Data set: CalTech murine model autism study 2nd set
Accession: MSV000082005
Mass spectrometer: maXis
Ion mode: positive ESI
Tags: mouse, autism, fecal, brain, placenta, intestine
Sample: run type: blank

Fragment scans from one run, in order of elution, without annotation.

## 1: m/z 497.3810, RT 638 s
95.088/64
171.011/116
182.153/67
223.121/93
251.149/62
294.879/59
359.280/93
368.285/67
368.751/55
405.268/81
455.308/58
495.342/65
495.361/78
497.380/999

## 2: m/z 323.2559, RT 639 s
82.995/57
109.028/93
123.042/93
124.049/86
128.009/55
137.123/60
175.030/62
221.183/62
236.203/60
283.285/84
308.033/53
314.242/103
321.238/163
323.257/999

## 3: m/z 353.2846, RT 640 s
75.025/38
77.005/41
93.037/32
95.015/48
117.073/84
131.089/82
147.084/54
313.295/75
314.297/40
331.303/571
332.303/112
349.314/98
351.286/38
353.285/999

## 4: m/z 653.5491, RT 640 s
83.012/64
221.184/31
235.199/55
323.255/999
324.259/191
325.261/69
326.272/34
353.282/163
492.411/30
651.460/35

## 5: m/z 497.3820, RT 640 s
121.044/51
155.020/51
166.132/53
171.015/68
212.148/72
233.141/56
341.290/55
351.935/55
359.285/86
368.285/195
405.278/56
495.333/55
495.420/56
497.385/999

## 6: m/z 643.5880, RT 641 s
121.013/43
137.008/86
153.003/136
155.018/145
171.014/392
172.013/61
173.015/30
368.278/26
391.306/284
392.310/80
515.426/25
641.429/21
641.922/25
643.588/999

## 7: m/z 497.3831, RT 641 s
94.038/43
168.885/44
169.164/41
189.132/41
217.063/48
221.147/43
227.128/45
359.780/45
368.286/72
439.153/48
475.409/52
493.306/44
495.349/87
497.381/999

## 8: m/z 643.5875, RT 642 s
121.013/91
137.008/115
153.004/275
155.020/329
156.019/52
171.014/772
172.014/125
173.011/90
189.025/52
391.306/394
392.307/115
641.434/108
641.941/60
643.587/999

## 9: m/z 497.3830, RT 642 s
89.057/57
143.016/72
155.025/61
171.011/106
186.971/55
199.099/58
221.147/57
359.283/61
368.287/79
368.791/58
494.594/78
495.326/107
495.365/155
497.382/999

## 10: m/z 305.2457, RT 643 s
86.097/56
113.132/89
123.116/48
135.126/94
143.997/91
151.097/64
223.120/48
231.243/97
241.263/64
261.932/51
264.843/70
266.116/67
290.271/48
305.243/999

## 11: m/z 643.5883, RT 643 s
121.014/48
137.008/150
139.024/40
153.004/173
154.005/46
155.019/222
171.013/613
172.013/43
391.305/374
392.311/137
407.301/80
641.437/122
641.944/105
643.587/999

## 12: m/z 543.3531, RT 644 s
213.009/177
215.056/192
267.005/177
287.107/215
313.297/165
455.305/233
523.411/295
523.913/162
524.411/524
524.914/684
540.523/183
541.342/162
541.383/165
543.350/999

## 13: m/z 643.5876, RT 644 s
121.015/51
137.009/144
139.025/52
153.003/199
155.020/206
171.014/785
172.017/101
173.013/89
391.307/420
392.308/93
393.308/75
641.435/220
641.938/183
643.589/999

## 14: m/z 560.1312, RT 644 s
140.065/93
208.994/117
223.068/91
224.066/125
227.044/101
288.119/115
374.096/109
375.096/131
391.253/107
395.483/99
407.823/101
465.258/99
557.358/93
560.133/999

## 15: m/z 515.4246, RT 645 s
221.150/175
242.147/117
251.156/123
350.779/141
359.284/285
359.786/234
363.173/108
368.286/798
368.787/333
369.289/292
387.259/134
472.232/115
513.361/251
515.430/999

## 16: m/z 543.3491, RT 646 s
287.113/126
331.304/318
332.314/107
368.794/92
401.213/158
455.298/111
523.410/286
523.924/100
524.409/529
524.916/382
525.413/301
526.408/203
541.374/139
543.353/999

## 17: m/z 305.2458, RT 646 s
113.059/108
127.033/52
128.052/85
139.028/78
171.016/78
181.073/72
229.003/101
247.110/52
248.169/69
259.013/85
275.858/104
278.698/98
303.104/72
305.243/999

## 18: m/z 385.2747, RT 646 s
97.103/136
113.140/188
143.012/488
195.178/128
221.144/128
239.234/124
329.152/132
338.345/999
339.342/276
343.915/132
345.286/160
383.274/639
383.317/787
385.272/619

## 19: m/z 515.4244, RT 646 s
191.150/164
221.150/320
351.014/116
359.284/798
359.782/225
360.289/130
368.232/216
368.285/999
368.789/370
369.289/240
512.365/173
513.328/157
513.369/731
515.420/529

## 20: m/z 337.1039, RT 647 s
83.086/109
86.060/85
111.046/82
182.991/79
186.994/85
251.117/97
255.045/91
257.112/76
297.143/82
303.682/91
310.852/97
335.102/91
335.263/103
337.106/999

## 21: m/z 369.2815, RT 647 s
125.135/160
173.144/157
197.136/128
242.150/233
268.257/175
335.259/200
335.766/467
336.263/146
344.269/204
350.273/204
359.281/434
359.773/139
367.266/251
369.285/999

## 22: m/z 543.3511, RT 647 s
95.017/265
188.030/268
287.112/484
331.308/213
332.316/195
387.207/168
416.232/152
455.295/335
507.510/265
523.407/253
524.411/548
524.918/341
525.424/375
543.350/999

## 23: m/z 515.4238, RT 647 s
212.144/228
239.117/136
277.222/114
359.287/483
359.776/339
359.986/133
360.279/155
368.287/999
368.788/671
369.290/233
370.301/109
512.369/111
513.377/329
515.425/624

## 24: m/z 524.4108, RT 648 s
165.085/281
171.013/381
213.005/237
230.939/393
244.957/237
331.305/543
504.470/262
507.282/237
509.347/256
521.420/319
522.109/250
522.447/262
522.564/337
524.408/999

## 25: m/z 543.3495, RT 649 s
188.031/197
313.300/162
331.306/379
345.151/148
368.290/172
371.205/143
385.220/177
523.410/145
523.910/249
524.410/632
524.905/256
525.411/458
541.344/138
543.352/999

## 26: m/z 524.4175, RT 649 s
155.017/612
209.081/388
223.176/276
242.146/462
267.987/291
331.299/999
332.315/522
349.315/403
350.788/276
365.693/306
368.276/335
377.762/276
520.807/313
522.600/462

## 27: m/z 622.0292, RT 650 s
83.011/62
117.091/158
153.004/103
157.125/55
171.014/220
175.133/140
235.209/69
245.939/59
246.921/55
323.256/999
324.260/264
353.285/59
391.300/77
622.030/718

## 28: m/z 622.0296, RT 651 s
83.009/56
109.026/47
125.020/47
153.001/116
155.020/51
171.015/145
175.136/69
235.210/76
247.937/48
323.256/904
324.258/71
391.315/57
477.992/61
622.031/999

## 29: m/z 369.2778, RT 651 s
153.052/150
201.236/146
202.972/109
221.152/417
233.120/124
242.142/113
331.189/124
331.308/131
345.276/120
359.283/654
359.785/158
359.935/113
367.255/222
369.280/999

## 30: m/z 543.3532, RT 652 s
87.044/183
287.109/234
313.290/153
331.309/148
343.162/191
377.272/215
414.280/145
523.409/352
524.408/370
524.920/473
525.403/277
525.929/250
541.429/145
543.349/999

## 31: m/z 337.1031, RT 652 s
85.102/110
101.062/159
113.097/139
162.018/125
221.144/163
239.039/106
250.901/125
251.174/178
276.120/207
310.837/106
321.319/110
323.256/125
335.220/125
337.100/999

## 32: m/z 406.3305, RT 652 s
80.023/108
137.010/108
215.024/108
297.104/128
314.131/163
359.237/108
360.330/418
364.264/128
372.231/116
385.292/124
387.286/112
388.240/108
391.342/108
406.327/999

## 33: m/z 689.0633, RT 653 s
313.289/114
331.304/278
353.284/999
354.288/854
355.288/748
356.290/126
367.779/105
522.913/183
523.413/480
523.916/244
524.412/578
524.918/319
525.404/329
525.917/166

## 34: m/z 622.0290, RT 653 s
121.014/76
155.020/70
171.013/140
175.134/53
204.154/61
233.173/88
323.256/126
324.260/50
391.303/79
475.995/52
540.010/58
558.007/55
620.369/88
622.026/999

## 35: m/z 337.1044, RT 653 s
117.095/131
163.065/139
168.105/123
205.184/115
212.109/155
223.129/143
227.170/115
236.101/107
263.193/151
267.919/123
319.223/115
335.219/478
335.287/155
337.103/999

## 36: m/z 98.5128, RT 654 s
79.023/442
87.005/999
88.005/265
96.011/902
97.009/310

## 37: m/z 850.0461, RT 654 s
359.281/103
368.289/188
368.788/88
369.297/66
515.426/147
515.922/207
516.426/137
522.910/61
675.984/72
808.001/999
809.011/99
846.614/83
847.606/74
850.050/250

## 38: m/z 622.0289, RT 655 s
137.009/63
153.003/78
155.018/80
171.015/195
292.271/42
307.959/49
353.288/46
393.968/76
477.986/51
540.006/65
619.356/45
619.436/71
620.371/67
622.028/999

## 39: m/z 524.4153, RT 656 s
81.069/253
130.996/207
156.044/230
171.015/321
172.020/184
223.130/195
247.015/276
331.300/356
332.301/276
349.323/207
377.279/465
388.243/235
522.597/568
524.423/999

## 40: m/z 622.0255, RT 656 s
118.999/50
153.003/51
155.019/55
171.016/159
175.136/43
254.106/40
293.278/48
331.953/66
413.978/46
540.007/69
618.826/48
619.404/116
619.541/45
622.029/999

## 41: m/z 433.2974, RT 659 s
180.976/115
194.990/110
197.011/140
213.008/345
217.003/144
229.001/530
231.017/167
232.998/212
247.009/248
268.086/153
281.102/165
409.290/110
431.286/228
433.299/999

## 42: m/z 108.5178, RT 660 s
86.008/630
87.004/891
88.905/200
95.014/661
95.984/415
97.009/922
98.011/999
99.014/522
107.017/907

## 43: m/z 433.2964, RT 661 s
123.043/127
172.994/136
179.002/210
180.982/148
197.013/607
213.005/254
214.986/314
228.999/390
232.996/307
249.007/125
315.109/120
351.183/141
431.300/125
433.296/999

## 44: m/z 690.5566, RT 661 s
267.001/140
331.307/300
354.285/203
355.279/210
522.436/178
522.912/421
523.412/861
523.910/333
524.411/999
524.904/649
525.415/803
525.915/468
526.421/198
544.919/135

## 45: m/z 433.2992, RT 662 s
179.893/90
197.013/272
198.992/194
213.007/356
217.005/106
229.003/188
232.996/201
247.013/287
267.088/147
281.110/94
431.217/90
431.281/94
431.304/125
433.296/999

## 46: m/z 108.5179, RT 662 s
84.002/138
95.015/520
96.008/515
98.016/999
100.014/197

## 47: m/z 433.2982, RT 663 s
194.998/190
197.012/271
198.991/129
213.004/249
214.987/346
229.002/260
231.011/145
232.993/183
247.008/260
270.037/108
283.090/124
431.259/149
431.343/158
433.298/999

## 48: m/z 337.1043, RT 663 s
111.004/80
139.036/66
151.030/75
167.065/66
193.083/58
197.049/105
217.175/69
309.105/63
313.210/77
318.097/80
319.292/83
331.290/63
335.217/207
337.103/999

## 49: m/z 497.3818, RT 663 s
143.007/27
171.011/28
171.026/28
225.066/16
282.280/24
338.186/18
346.318/17
350.173/18
438.346/18
475.398/55
477.427/17
495.244/20
495.343/29
497.383/999

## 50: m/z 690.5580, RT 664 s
331.297/333
349.315/146
354.286/187
366.765/333
522.909/502
523.413/698
523.912/391
524.408/999
524.914/623
525.361/189
525.414/918
525.915/200
526.910/187
687.448/140

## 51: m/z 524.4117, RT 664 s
117.091/362
155.050/318
169.053/362
214.039/327
239.113/345
244.963/345
249.067/318
331.304/530
520.577/362
522.382/362
522.517/336
522.604/725
522.901/442
524.412/999

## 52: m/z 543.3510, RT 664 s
188.026/229
287.113/445
331.306/220
357.142/150
390.279/211
455.313/214
522.920/132
524.412/659
524.914/548
525.139/202
525.422/484
527.345/178
541.357/286
543.349/999

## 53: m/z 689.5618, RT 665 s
331.299/230
353.287/300
354.289/413
355.283/426
356.287/346
366.774/320
367.275/203
522.916/434
523.416/445
523.918/337
524.416/999
524.913/452
525.416/540
525.906/265

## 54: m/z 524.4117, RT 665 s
117.092/220
171.016/225
174.060/176
192.986/220
194.983/181
230.973/191
264.981/181
331.298/441
395.754/206
408.315/225
420.518/215
522.599/999
522.863/230
522.894/181

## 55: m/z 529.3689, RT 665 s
167.112/62
171.014/53
202.046/67
258.005/77
287.112/187
373.300/60
427.289/67
455.294/130
482.398/55
511.349/69
526.345/104
527.296/111
527.358/648
529.372/999

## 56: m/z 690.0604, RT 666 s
313.290/305
331.306/386
353.279/230
354.283/604
355.287/747
356.294/476
522.915/464
523.412/766
523.911/766
524.416/658
524.906/553
525.409/999
525.910/464
526.410/386

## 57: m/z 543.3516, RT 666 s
195.067/128
201.036/150
268.981/157
287.114/268
331.304/347
390.225/155
455.295/118
519.179/118
523.402/192
524.409/586
525.405/295
525.921/335
541.334/140
543.347/999

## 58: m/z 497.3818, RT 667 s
85.963/45
107.012/26
171.017/29
172.022/39
332.110/33
341.248/30
461.387/43
475.400/46
476.416/29
477.402/32
482.413/30
495.258/36
495.350/93
497.380/999

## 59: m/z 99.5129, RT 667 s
87.005/331
88.005/133
90.126/99
96.010/341
97.009/999
98.007/142

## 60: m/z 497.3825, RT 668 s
107.955/22
121.017/20
157.013/21
171.013/85
207.165/25
310.241/21
434.523/22
475.394/60
476.377/25
476.414/23
477.405/21
485.232/22
495.358/30
497.383/999

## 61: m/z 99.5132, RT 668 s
87.005/310
93.003/125
96.009/532
96.134/148
97.010/999
98.008/116

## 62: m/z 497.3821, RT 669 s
121.016/22
171.022/37
172.011/33
180.925/26
189.022/20
217.113/20
229.006/21
379.213/20
392.308/23
459.271/21
475.409/86
476.408/65
495.358/42
497.382/999

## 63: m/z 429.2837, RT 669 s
171.013/103
197.013/101
198.985/61
213.007/235
214.990/152
228.998/126
386.240/57
387.249/83
407.290/60
408.302/69
413.342/71
427.223/58
427.306/209
429.285/999

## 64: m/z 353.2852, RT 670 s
75.027/40
77.007/35
95.016/40
117.073/73
131.089/64
147.085/39
313.293/171
331.303/760
332.302/175
349.314/94
350.317/34
353.285/999

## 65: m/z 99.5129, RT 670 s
87.009/164
88.007/900
89.003/243
96.011/408
97.011/999
98.008/361

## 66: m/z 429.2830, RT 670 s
143.013/181
171.019/233
197.016/138
197.153/115
198.994/237
217.002/112
229.004/329
232.992/125
386.153/128
407.300/108
419.271/115
427.259/197
427.318/470
429.285/999

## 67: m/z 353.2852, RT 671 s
75.027/63
77.006/54
95.016/51
117.073/65
131.089/59
147.084/38
149.101/46
313.293/86
314.294/27
331.303/792
332.305/156
349.315/146
350.315/27
353.285/999

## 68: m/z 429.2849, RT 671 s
145.019/59
172.015/59
182.998/57
196.977/77
214.986/92
229.000/169
288.115/68
301.093/64
397.289/59
400.243/59
411.284/72
417.298/59
427.301/228
429.284/999

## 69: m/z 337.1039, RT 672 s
95.027/55
97.096/51
100.022/57
135.124/51
225.029/68
255.833/59
280.265/51
304.067/88
319.301/105
320.301/94
321.240/53
335.119/80
335.223/90
337.103/999

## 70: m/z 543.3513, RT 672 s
197.068/125
214.992/125
287.113/319
301.128/214
331.305/286
510.005/144
524.405/477
524.912/350
525.411/186
525.435/250
525.902/147
526.396/139
541.339/275
543.350/999

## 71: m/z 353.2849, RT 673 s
75.026/58
77.005/80
95.016/115
99.063/27
107.052/24
117.073/84
131.089/78
135.084/39
147.083/45
313.290/102
331.303/515
332.305/89
349.313/121
353.285/999

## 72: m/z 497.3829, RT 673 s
143.015/39
171.011/76
173.029/19
198.936/17
297.183/19
310.210/23
373.697/20
396.318/21
474.127/17
475.410/41
477.402/43
477.895/18
495.336/57
497.385/999

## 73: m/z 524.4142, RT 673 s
137.010/270
171.013/243
172.013/237
183.163/221
206.998/193
239.120/409
331.301/745
332.304/232
351.246/193
507.415/232
520.553/237
522.554/243
522.602/999
524.407/441

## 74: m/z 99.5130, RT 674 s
83.050/107
87.003/446
87.073/126
88.006/741
88.091/132
89.004/176
97.010/999
98.006/358

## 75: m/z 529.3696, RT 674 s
199.077/77
215.062/67
230.143/62
287.109/294
431.358/81
434.871/79
455.302/142
456.303/114
526.419/63
526.495/70
527.284/90
527.353/783
527.409/106
529.368/999

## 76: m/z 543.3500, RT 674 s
171.011/130
188.028/165
287.116/357
301.099/125
331.303/179
366.765/123
375.322/253
523.904/155
524.411/378
524.914/447
525.410/540
525.907/211
541.359/153
543.353/999

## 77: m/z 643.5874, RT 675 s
121.015/61
137.009/87
139.022/20
153.004/99
155.019/106
171.014/503
172.012/38
173.011/23
391.306/317
392.307/114
393.309/21
407.297/23
641.500/35
643.588/999

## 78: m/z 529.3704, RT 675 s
112.133/93
212.950/70
227.961/72
287.109/206
288.111/82
289.115/95
341.284/82
360.809/78
455.296/358
509.352/156
514.184/74
527.281/101
527.353/754
529.371/999

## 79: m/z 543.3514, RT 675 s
287.112/734
291.226/195
301.098/161
329.161/154
331.309/381
345.155/192
455.293/151
523.419/214
524.414/744
524.910/410
525.403/340
541.133/208
541.336/331
543.347/999

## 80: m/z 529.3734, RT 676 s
201.038/46
202.047/44
243.084/41
287.111/151
355.216/44
376.239/39
398.335/38
455.302/156
456.297/63
511.362/44
526.413/71
527.273/42
527.357/589
529.371/999

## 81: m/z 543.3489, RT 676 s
215.053/95
287.111/148
288.116/81
331.308/86
455.296/81
523.914/121
524.353/114
524.408/414
524.908/381
525.333/81
525.408/210
525.896/75
541.337/87
543.353/999

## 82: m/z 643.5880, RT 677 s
121.014/51
137.007/89
153.004/95
155.019/156
171.015/349
172.014/40
173.013/29
391.306/281
392.310/96
393.306/30
407.303/33
641.476/39
641.511/36
643.589/999

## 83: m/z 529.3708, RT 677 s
188.030/47
243.046/47
287.110/325
288.112/106
318.835/61
329.173/49
426.281/47
455.299/252
511.360/54
512.362/55
526.910/69
527.217/51
527.359/969
529.373/999

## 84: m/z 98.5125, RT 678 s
78.352/155
87.005/161
95.513/121
96.531/149
97.011/999
98.514/482

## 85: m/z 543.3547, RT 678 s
107.970/105
117.091/114
192.985/123
287.110/405
313.295/139
317.126/137
331.303/198
523.418/152
524.415/521
524.907/487
525.412/444
525.916/105
541.346/182
543.353/999

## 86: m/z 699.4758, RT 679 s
81.030/18
117.091/43
197.011/25
229.000/49
247.016/35
302.706/20
371.100/16
389.256/27
688.502/24
689.997/24
696.996/102
697.494/86
697.569/55
699.479/999

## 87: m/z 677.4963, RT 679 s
117.090/999
175.133/832
204.152/184
233.176/503
262.198/105
291.220/134
349.263/105
353.283/207
359.280/247
368.286/360
368.787/231
515.421/236
515.927/182
675.450/98

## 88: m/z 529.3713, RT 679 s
189.027/39
287.110/194
288.107/61
405.277/38
455.297/252
456.311/67
469.313/44
511.370/65
512.283/38
526.345/65
526.406/55
526.901/64
527.357/639
529.371/999

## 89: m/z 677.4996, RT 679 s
117.092/999
135.100/140
175.134/551
204.159/226
233.175/615
234.178/135
262.200/186
353.283/144
359.283/329
359.784/245
368.286/405
368.790/220
515.423/431
515.930/141

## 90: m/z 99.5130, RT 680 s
87.008/483
88.002/606
96.009/887
97.010/999

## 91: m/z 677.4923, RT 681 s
117.091/999
175.132/491
221.150/128
233.177/398
353.284/398
359.287/482
368.288/523
368.788/312
369.290/140
425.315/152
515.426/706
515.923/514
516.415/184
675.486/192
